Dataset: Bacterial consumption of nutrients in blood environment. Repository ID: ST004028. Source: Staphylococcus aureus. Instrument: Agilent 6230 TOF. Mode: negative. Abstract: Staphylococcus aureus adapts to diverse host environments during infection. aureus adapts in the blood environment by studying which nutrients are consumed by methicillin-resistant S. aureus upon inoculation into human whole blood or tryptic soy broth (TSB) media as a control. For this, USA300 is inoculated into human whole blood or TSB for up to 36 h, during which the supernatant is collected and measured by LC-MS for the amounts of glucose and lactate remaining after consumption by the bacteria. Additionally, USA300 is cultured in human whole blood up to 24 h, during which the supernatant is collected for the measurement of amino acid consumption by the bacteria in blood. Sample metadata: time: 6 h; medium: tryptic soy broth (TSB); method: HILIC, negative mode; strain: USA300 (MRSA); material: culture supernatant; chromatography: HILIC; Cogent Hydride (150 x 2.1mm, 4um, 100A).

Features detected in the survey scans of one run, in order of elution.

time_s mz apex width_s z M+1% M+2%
175 388.070 1.0e4 12 - - -
175 381.117 9.8e3 6 - - -
175 462.173 9.7e3 21 - - -
175 772.757 8.4e3 23 - - -
175 297.077 7.6e3 20 - - -
175 184.985 7.0e3 14 - - -
176 209.029 4.9e4 51 - - -
176 295.015 4.2e4 13 - - -
176 611.266 3.8e4 14 1 38 -
176 246.064 3.2e4 12 - - -
176 765.211 2.7e4 15 1 32 13
176 216.927 2.2e4 51 - - -
176 554.822 2.2e4 27 - - -
176 308.091 1.8e4 14 - - -
176 885.169 1.4e4 15 1 37 -
176 381.111 1.2e4 7 - - -
176 357.116 1.1e4 25 - - -
176 471.112 1.1e4 34 - - -
176 456.146 9.1e3 9 - - -
176 1005.127 8.7e3 14 - - -
176 410.132 8.3e3 6 - - -
176 448.082 7.1e3 20 - - -
176 232.938 7.0e3 15 - - -
176 556.147 6.1e3 23 - - -
176 573.244 6.0e3 12 - - -
177 295.059 2.3e4 15 - - -
177 234.035 1.7e4 11 - - -
177 136.972 1.6e4 103 - - -
177 907.150 9.5e3 16 - - -
177 576.804 8.9e3 35 - - -
177 181.022 8.1e3 53 - - -
177 399.010 6.9e3 7 - - -
177 571.247 6.5e3 16 - - -
177 696.764 6.1e3 24 - - -
177 199.002 5.9e3 27 - - -
177 445.099 5.8e3 14 - - -
178 787.193 2.0e4 16 1 36 -
178 371.116 1.2e4 23 - - -
178 328.184 9.9e3 34 - - -
178 353.086 9.3e3 14 - - -
178 929.128 6.1e3 13 - - -
178 373.064 5.9e3 26 - - -
179 244.066 2.8e4 15 - - -
179 526.124 1.9e4 10 - - -
179 496.241 1.1e4 11 - - -
179 356.010 7.2e3 4 - - -
179 290.086 7.0e3 18 - - -
179 181.067 5.9e3 14 - - -
180 234.988 2.2e4 103 - - -
180 689.216 1.3e4 16 1 38 -
180 644.284 8.3e3 22 - - -
180 512.235 6.8e3 10 - - -
180 512.118 6.7e3 15 - - -
180 496.143 6.3e3 17 - - -
180 247.061 5.8e3 9 - - -
181 779.913 9.1e3 19 - - -
181 809.173 8.8e3 16 - - -
181 173.009 6.5e3 56 - - -
182 236.045 2.7e4 12 - - -
182 298.044 2.6e4 11 - - -
182 570.258 2.3e4 19 - - -
182 418.003 7.5e3 11 - - -
182 516.143 7.3e3 14 - - -
182 486.160 5.9e3 5 - - -
183 539.993 2.1e4 17 - - -
183 561.975 2.0e4 19 1 21 -
183 659.952 1.9e4 17 - - -
183 681.934 1.3e4 21 - - -
183 580.200 1.2e4 17 - - -
183 200.066 8.8e3 12 - - -
183 168.986 7.4e3 20 - - -
183 914.306 7.0e3 13 1 56 -
183 627.218 7.0e3 20 - - -
183 366.028 6.5e3 11 - - -
184 983.994 1.6e4 138 - - -
184 545.117 1.5e4 10 - - -
184 564.207 1.3e4 14 - - -
184 412.095 6.4e3 14 - - -
184 346.066 6.1e3 13 - - -
184 398.158 5.8e3 10 - - -
185 482.223 3.0e4 16 1 37 -
185 441.101 2.2e4 38 - - -
185 583.957 1.3e4 20 - - -
185 434.143 1.2e4 17 - - -
185 703.916 1.0e4 21 - - -
185 457.104 8.5e3 19 - - -
185 397.092 7.6e3 16 - - -
185 496.151 6.1e3 10 - - -
185 553.122 5.8e3 10 - - -
185 436.141 5.8e3 13 - - -
186 81.978 4.0e4 51 - - -
186 466.228 1.4e4 15 1 39 -
186 518.200 1.2e4 23 - - -
186 540.156 1.2e4 15 - - -
186 689.087 1.0e4 14 1 38 -
186 801.894 7.7e3 18 - - -
186 350.039 7.3e3 8 - - -
186 823.875 6.1e3 16 - - -
187 699.187 4.3e4 23 1 31 -
187 412.029 9.2e3 33 - - -
